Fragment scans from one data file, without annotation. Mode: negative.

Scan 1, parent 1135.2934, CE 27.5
[269.0453:999]
[577.1557:646]
[268.0376:174]
[947.2601:75]
[903.2709:72]
[241.0502:64]
[578.1591:56]
[270.0487:45]
[111.0076:29]
[271.0973:29]
[117.0334:25]
[256.0739:25]

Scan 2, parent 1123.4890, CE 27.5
[481.2569:999]
[245.0427:756]
[152.9948:663]
[78.9577:562]
[253.2169:368]
[1123.4888:210]
[171.0054:183]
[482.2599:69]
[96.9684:41]
[227.0320:36]

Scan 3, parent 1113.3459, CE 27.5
[315.0507:999]
[300.0271:404]
[271.0245:396]
[245.0819:374]
[1113.3441:312]
[314.0430:287]
[299.0196:227]
[243.0294:201]
[477.1033:196]
[255.0295:158]
[519.1140:113]
[561.1243:85]
[316.0541:62]
[151.0027:51]

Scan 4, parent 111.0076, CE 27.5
[111.0076:999]
[67.0176:532]
[68.0127:76]
[70.0950:57]
[83.0127:52]
[70.0912:51]
[60.0183:23]

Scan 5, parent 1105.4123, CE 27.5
[349.1653:999]
[511.2180:313]
[305.1755:215]
[247.1335:159]
[231.1020:90]
[350.1685:81]
[177.0911:61]
[331.1548:58]
[175.0755:48]
[220.1098:46]
[512.2211:37]
[87.0438:32]
[149.0598:31]
[229.1228:31]

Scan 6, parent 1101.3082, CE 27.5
[521.1296:999]
[152.0105:386]
[108.0205:275]
[191.0341:124]
[190.0264:121]
[153.0184:116]
[205.0500:116]
[315.0719:111]
[109.0285:99]
[522.1329:83]
[176.0107:67]
[175.0028:44]
[353.0874:25]
[149.0236:23]

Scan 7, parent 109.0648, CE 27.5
[67.0288:999]
[109.0646:312]
[82.0286:234]
[93.0333:130]
[58.0283:108]
[66.0335:104]
[107.0490:96]
[50.0022:80]
[68.0129:67]
[65.0131:50]
[79.0288:50]
[81.0334:46]
[81.9920:39]
[91.0543:37]

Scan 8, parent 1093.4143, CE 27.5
[397.2227:999]
[283.0610:892]
[268.0375:541]
[113.0233:429]
[457.2441:338]
[415.2336:301]
[101.0232:277]
[85.0282:185]
[89.0232:176]
[591.1712:145]
[161.0446:126]
[95.0126:80]
[119.0338:78]
[83.0125:70]

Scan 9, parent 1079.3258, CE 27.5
[607.1664:999]
[89.0231:183]
[471.1503:156]
[101.0232:149]
[307.0610:100]
[265.0933:86]
[119.0339:85]
[113.0233:84]
[608.1700:79]
[85.0282:58]
[325.0705:58]
[269.0452:50]
[179.0552:47]
[103.0388:41]

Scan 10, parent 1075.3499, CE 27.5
[579.1713:999]
[151.0027:325]
[271.0610:269]
[741.2242:145]
[101.0232:109]
[119.0491:108]
[580.1749:80]
[107.0127:74]
[161.0446:58]
[83.0125:53]
[113.0233:49]
[433.1130:47]
[459.1151:43]
[89.0232:36]

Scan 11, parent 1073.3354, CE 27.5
[269.0452:999]
[577.1556:998]
[268.0375:186]
[578.1593:89]
[101.0231:70]
[270.0486:53]
[161.0445:33]
[113.0232:32]
[89.0231:27]
[83.0125:26]
[149.0443:20]

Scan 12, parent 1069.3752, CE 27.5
[593.1506:999]
[285.0399:525]
[284.0324:376]
[255.0296:259]
[594.1539:162]
[227.0345:138]
[595.1564:67]
[229.0502:58]
[286.0432:58]
[431.2279:42]
[256.0348:36]
[257.0455:30]

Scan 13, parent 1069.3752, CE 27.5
[593.1506:999]
[285.0399:525]
[284.0324:376]
[255.0296:259]
[594.1539:162]
[227.0345:138]
[595.1564:67]
[229.0502:58]
[286.0432:58]
[431.2279:42]
[256.0348:36]
[257.0455:30]

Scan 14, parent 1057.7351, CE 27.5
[401.2694:999]
[597.4161:141]
[99.0439:124]
[301.2169:98]
[149.0962:85]
[402.2724:82]
[655.4571:78]
[275.2379:73]
[319.2276:58]

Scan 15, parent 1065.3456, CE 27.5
[593.1505:999]
[293.0453:856]
[413.0876:237]
[594.1539:88]
[101.0232:66]
[175.0028:58]
[311.0557:57]
[117.0332:50]
[294.0492:49]
[89.0232:34]
[173.0236:33]
[113.0233:30]
[283.0613:30]
[161.0444:24]

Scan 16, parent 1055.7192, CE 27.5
[401.2692:999]
[99.0439:91]
[301.2172:90]
[402.2725:78]
[319.2275:73]
[275.2375:70]
[653.4419:32]

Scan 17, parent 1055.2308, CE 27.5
[521.1298:999]
[489.1037:596]
[285.0401:361]
[152.0105:329]
[284.0325:299]
[108.0205:298]
[255.0295:232]
[190.0264:124]
[109.0285:104]
[227.0344:97]
[191.0342:87]
[205.0499:80]
[153.0185:77]
[315.0719:70]

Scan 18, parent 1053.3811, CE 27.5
[579.1714:999]
[151.0027:476]
[271.0609:332]
[429.2125:257]
[101.0232:166]
[119.0491:166]
[387.2022:143]
[73.0282:108]
[580.1748:99]
[107.0126:95]
[113.0233:88]
[161.0445:87]
[83.0126:75]
[85.0282:65]

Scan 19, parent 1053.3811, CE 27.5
[579.1714:999]
[151.0027:476]
[271.0609:332]
[429.2125:257]
[101.0232:166]
[119.0491:166]
[387.2022:143]
[73.0282:108]
[580.1748:99]
[107.0126:95]
[113.0233:88]
[161.0445:87]
[83.0126:75]
[85.0282:65]

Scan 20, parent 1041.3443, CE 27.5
[623.1609:999]
[315.0507:460]
[300.0271:314]
[271.0244:241]
[299.0194:212]
[314.0431:179]
[243.0294:101]
[255.0294:87]
[624.1644:82]
[160.0392:36]
[285.0402:36]
[227.0343:25]
[272.0309:25]
[373.1852:24]

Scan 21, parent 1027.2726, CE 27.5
[315.0507:999]
[300.0271:491]
[271.0246:450]
[314.0430:365]
[243.0660:354]
[299.0195:327]
[1027.2684:306]
[243.0297:221]
[477.1032:207]
[255.0294:194]
[423.1293:182]
[465.1396:151]
[519.1144:139]
[227.0344:138]

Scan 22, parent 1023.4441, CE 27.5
[349.1654:999]
[511.2183:301]
[305.1757:209]
[247.1337:150]
[231.1022:89]
[350.1686:68]
[177.0912:59]
[331.1549:59]
[220.1099:46]
[175.0755:43]
[87.0439:34]
[512.2217:31]
[149.0598:30]
[204.0785:26]

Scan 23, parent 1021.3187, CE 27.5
[441.1399:999]
[265.0928:412]
[103.0389:148]
[134.0363:142]
[193.0498:130]
[175.0392:123]
[442.1433:91]
[235.0608:79]
[160.0157:78]
[85.0282:68]
[579.1712:60]
[191.0705:49]
[89.0231:45]
[176.0469:40]

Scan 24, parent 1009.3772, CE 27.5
[241.1441:999]
[153.0911:214]
[445.2075:119]
[138.0676:87]
[71.0125:51]
[519.1703:50]
[242.1474:48]
[205.1228:41]
[223.1335:39]
[85.0282:33]
[101.0231:33]
[73.0281:32]
[87.0438:30]
[385.1861:27]

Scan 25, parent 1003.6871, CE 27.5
[307.2641:999]
[351.2537:143]
[87.0438:130]
[263.2380:90]
[308.2677:58]
[289.2530:46]
[279.2327:30]
[71.0125:29]
[155.1432:27]
[139.0753:24]
[277.2524:21]

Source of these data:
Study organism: Citrus trifoliata
Mass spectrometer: Q Exactive
Title: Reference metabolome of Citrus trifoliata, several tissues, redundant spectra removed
